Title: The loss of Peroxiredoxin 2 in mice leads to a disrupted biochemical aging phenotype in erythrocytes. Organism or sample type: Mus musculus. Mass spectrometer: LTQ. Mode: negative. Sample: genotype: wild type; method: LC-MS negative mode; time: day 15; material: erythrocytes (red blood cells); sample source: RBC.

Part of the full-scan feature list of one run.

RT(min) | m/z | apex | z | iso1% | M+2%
5.04 | 491.2 | 1.3e3 | - | - | -
5.04 | 760.2 | 1.3e3 | - | - | -
5.04 | 527.3 | 1.2e3 | - | - | -
5.04 | 492.2 | 1.2e3 | - | - | -
5.04 | 580.3 | 1.1e3 | - | - | -
5.05 | 344.3 | 3.6e3 | - | - | -
5.05 | 392.5 | 2.5e3 | 1 | 40 | -
5.05 | 396.5 | 2.2e3 | - | - | -
5.05 | 395.3 | 1.7e3 | - | - | -
5.05 | 476.3 | 1.5e3 | - | - | -
5.05 | 323.2 | 1.4e3 | - | - | -
5.05 | 442.8 | 1.2e3 | - | - | -
5.05 | 504.5 | 1.1e3 | - | - | -
5.05 | 537.7 | 1.0e3 | - | - | -
5.05 | 578.3 | 9.8e2 | - | - | -
5.05 | 584.3 | 9.7e2 | - | - | -
5.06 | 298.3 | 9.0e3 | - | - | -
5.06 | 261.2 | 4.3e3 | - | - | -
5.06 | 296.6 | 2.5e3 | - | - | -
5.06 | 684.3 | 1.9e3 | - | - | -
5.06 | 465.0 | 1.6e3 | - | - | -
5.06 | 840.2 | 1.4e3 | - | - | -
5.06 | 410.3 | 1.2e3 | - | - | -
5.06 | 720.7 | 1.1e3 | - | - | -
5.06 | 581.2 | 1.1e3 | - | - | -
5.06 | 622.5 | 1.1e3 | - | - | -
5.06 | 701.3 | 9.7e2 | - | - | -
5.07 | 221.2 | 4.6e3 | - | - | -
5.07 | 210.2 | 3.2e3 | - | - | -
5.07 | 428.7 | 3.2e3 | - | - | -
5.07 | 356.5 | 3.1e3 | - | - | -
5.07 | 370.5 | 2.6e3 | - | - | -
5.07 | 847.3 | 2.3e3 | - | - | -
5.07 | 870.2 | 1.9e3 | - | - | -
5.07 | 860.0 | 1.9e3 | - | - | -
5.07 | 576.3 | 1.5e3 | - | - | -
5.07 | 464.0 | 1.5e3 | - | - | -
5.07 | 487.1 | 1.3e3 | - | - | -
5.07 | 791.2 | 1.1e3 | - | - | -
5.07 | 627.3 | 1.1e3 | - | - | -
5.07 | 579.3 | 1.1e3 | - | - | -
5.07 | 469.9 | 1.1e3 | - | - | -
5.07 | 824.0 | 1.1e3 | - | - | -
5.07 | 655.2 | 1.1e3 | - | - | -
5.07 | 267.3 | 1.1e4 | - | - | -
5.07 | 449.2 | 5.6e3 | 1 | 29 | -
5.07 | 399.1 | 2.7e3 | - | - | -
5.07 | 544.3 | 2.5e3 | - | - | -
5.07 | 457.2 | 2.0e3 | - | - | -
5.07 | 455.1 | 1.9e3 | - | - | -
5.07 | 388.1 | 1.8e3 | - | - | -
5.07 | 371.2 | 1.8e3 | - | - | -
5.07 | 287.9 | 1.5e3 | - | - | -
5.07 | 545.5 | 1.5e3 | - | - | -
5.07 | 754.3 | 1.4e3 | - | - | -
5.07 | 485.3 | 1.3e3 | - | - | -
5.07 | 532.4 | 1.2e3 | - | - | -
5.07 | 513.3 | 1.2e3 | - | - | -
5.08 | 648.0 | 7.3e3 | 1 | 49 | 21
5.08 | 170.4 | 4.7e3 | - | - | -
5.08 | 634.1 | 2.7e3 | - | - | -
5.08 | 454.0 | 2.7e3 | - | - | -
5.08 | 846.4 | 2.1e3 | - | - | -
5.08 | 822.2 | 2.0e3 | - | - | -
5.08 | 390.2 | 1.5e3 | - | - | -
5.08 | 510.4 | 1.4e3 | - | - | -
5.08 | 468.1 | 1.2e3 | - | - | -
5.08 | 714.2 | 1.1e3 | - | - | -
5.08 | 471.6 | 1.0e3 | - | - | -
5.09 | 308.7 | 2.0e3 | - | - | -
5.09 | 414.7 | 1.9e3 | - | - | -
5.09 | 386.0 | 1.3e3 | - | - | -
5.09 | 506.3 | 1.3e3 | - | - | -
5.09 | 359.5 | 1.3e3 | - | - | -
5.09 | 487.6 | 1.2e3 | - | - | -
5.09 | 432.3 | 1.1e3 | - | - | -
5.10 | 266.4 | 1.1e4 | - | - | -
5.10 | 265.3 | 5.7e3 | - | - | -
5.10 | 264.5 | 2.6e3 | - | - | -
5.10 | 228.1 | 2.3e3 | - | - | -
5.10 | 218.2 | 1.9e3 | - | - | -
5.10 | 685.5 | 1.6e3 | - | - | -
5.10 | 288.6 | 1.5e3 | - | - | -
5.10 | 497.3 | 1.3e3 | - | - | -
5.10 | 715.6 | 1.1e3 | - | - | -
5.10 | 674.6 | 1.0e3 | - | - | -
5.10 | 273.9 | 1.2e4 | - | - | -
5.10 | 327.3 | 1.1e4 | - | - | -
5.10 | 206.3 | 1.1e4 | - | - | -
5.10 | 328.4 | 6.6e3 | - | - | -
5.10 | 439.2 | 1.9e3 | - | - | -
5.10 | 483.2 | 1.8e3 | - | - | -
5.10 | 862.5 | 1.5e3 | - | - | -
5.10 | 453.1 | 1.4e3 | - | - | -
5.10 | 716.0 | 1.3e3 | 1 | 66 | -
5.10 | 718.1 | 1.1e3 | - | - | -
5.10 | 699.5 | 1.1e3 | - | - | -
5.11 | 377.2 | 7.8e3 | - | - | -
5.11 | 424.2 | 5.9e3 | - | - | -
5.11 | 344.3 | 4.4e3 | - | - | -
5.11 | 286.5 | 3.1e3 | - | - | -
5.11 | 351.0 | 2.8e3 | - | - | -
5.11 | 861.5 | 1.6e3 | - | - | -
5.11 | 758.3 | 1.4e3 | - | - | -
5.11 | 677.3 | 1.3e3 | - | - | -
5.11 | 823.0 | 1.2e3 | - | - | -
5.11 | 825.4 | 1.2e3 | - | - | -
5.11 | 556.3 | 9.6e2 | - | - | -
5.12 | 728.2 | 4.0e3 | - | - | -
5.12 | 373.1 | 3.8e3 | - | - | -
5.12 | 348.3 | 3.1e3 | - | - | -
5.12 | 374.4 | 2.9e3 | - | - | -
5.12 | 395.0 | 2.0e3 | - | - | -
5.12 | 794.4 | 1.2e3 | - | - | -
5.12 | 886.5 | 1.2e3 | - | - | -
5.13 | 418.6 | 3.8e3 | - | - | -
5.13 | 524.1 | 2.4e3 | - | - | -
5.13 | 469.2 | 1.9e3 | - | - | -
5.13 | 554.5 | 1.9e3 | - | - | -
5.13 | 860.2 | 1.8e3 | - | - | -
5.13 | 836.3 | 1.3e3 | - | - | -
5.13 | 661.0 | 1.1e3 | - | - | -
5.13 | 466.4 | 1.1e3 | - | - | -
5.13 | 600.0 | 9.6e2 | - | - | -
5.13 | 132.2 | 3.9e3 | - | - | -
5.13 | 386.7 | 1.8e3 | - | - | -
5.13 | 452.5 | 1.4e3 | - | - | -
5.13 | 495.4 | 1.4e3 | - | - | -
5.13 | 654.3 | 1.2e3 | - | - | -
5.13 | 569.3 | 1.2e3 | - | - | -
5.13 | 260.3 | 1.0e3 | - | - | -
5.14 | 357.1 | 7.4e3 | - | - | -
5.14 | 144.3 | 5.8e3 | - | - | -
5.14 | 712.3 | 5.0e3 | 1 | 54 | -
5.14 | 272.5 | 2.9e3 | - | - | -
5.14 | 392.0 | 2.5e3 | - | - | -
5.14 | 394.7 | 2.2e3 | - | - | -
5.14 | 525.8 | 2.1e3 | - | - | -
5.14 | 502.3 | 1.9e3 | - | - | -
5.14 | 557.2 | 1.3e3 | - | - | -
5.14 | 697.8 | 1.2e3 | - | - | -
5.14 | 540.3 | 1.1e3 | - | - | -
5.14 | 524.8 | 9.8e2 | - | - | -
5.15 | 263.2 | 9.7e3 | - | - | -
5.15 | 136.3 | 4.8e3 | - | - | -
5.15 | 658.6 | 3.6e3 | - | - | -
5.15 | 233.2 | 2.9e3 | - | - | -
5.15 | 659.9 | 2.7e3 | - | - | -
5.15 | 857.4 | 2.0e3 | - | - | -
5.15 | 419.3 | 2.0e3 | - | - | -
5.15 | 786.4 | 1.7e3 | - | - | -
5.15 | 529.3 | 1.6e3 | - | - | -
5.15 | 532.4 | 1.4e3 | - | - | -
5.15 | 501.2 | 2.7e3 | - | - | -
5.15 | 766.5 | 2.3e3 | - | - | -
5.15 | 702.3 | 1.3e3 | - | - | -
5.15 | 576.3 | 1.1e3 | - | - | -
5.15 | 453.5 | 9.9e2 | - | - | -
5.16 | 301.2 | 9.2e3 | - | - | -
5.16 | 432.2 | 3.5e3 | - | - | -
5.16 | 286.2 | 3.4e3 | - | - | -
5.16 | 362.2 | 2.9e3 | - | - | -
5.16 | 196.1 | 2.1e3 | - | - | -
5.16 | 706.3 | 1.4e3 | - | - | -
5.16 | 498.4 | 1.4e3 | - | - | -
5.16 | 691.8 | 1.3e3 | - | - | -
5.17 | 426.2 | 5.8e3 | - | - | -
5.17 | 424.2 | 5.4e3 | - | - | -
5.17 | 359.1 | 2.6e3 | - | - | -
5.17 | 517.3 | 2.0e3 | - | - | -
5.17 | 388.5 | 1.4e3 | - | - | -
5.17 | 507.1 | 1.3e3 | - | - | -
5.17 | 826.2 | 1.1e3 | - | - | -
5.17 | 265.3 | 1.1e4 | - | - | -
5.17 | 291.2 | 1.0e4 | - | - | -
5.17 | 656.3 | 3.1e3 | - | - | -
5.17 | 373.5 | 2.6e3 | - | - | -
5.17 | 860.2 | 1.8e3 | - | - | -
5.17 | 442.3 | 1.7e3 | - | - | -
5.17 | 584.1 | 1.5e3 | - | - | -
5.17 | 492.3 | 1.3e3 | - | - | -
5.17 | 553.2 | 1.3e3 | - | - | -
5.17 | 790.5 | 1.2e3 | - | - | -
5.17 | 791.1 | 1.1e3 | - | - | -
5.18 | 379.3 | 8.7e3 | - | - | -
5.18 | 756.2 | 4.1e3 | - | - | -
5.18 | 288.2 | 4.0e3 | - | - | -
5.18 | 443.2 | 2.7e3 | - | - | -
5.18 | 100.3 | 2.6e3 | - | - | -
5.18 | 428.2 | 2.2e3 | - | - | -
5.18 | 684.3 | 1.7e3 | - | - | -
5.18 | 458.9 | 1.4e3 | - | - | -
5.18 | 730.4 | 1.2e3 | - | - | -
5.18 | 816.1 | 1.1e3 | - | - | -
5.19 | 355.3 | 1.3e4 | - | - | -
5.19 | 305.2 | 1.3e4 | 1 | 32 | -
5.19 | 416.2 | 6.6e3 | - | - | -
5.19 | 335.1 | 4.6e3 | - | - | -
5.19 | 198.2 | 3.8e3 | - | - | -
5.19 | 296.3 | 2.7e3 | - | - | -
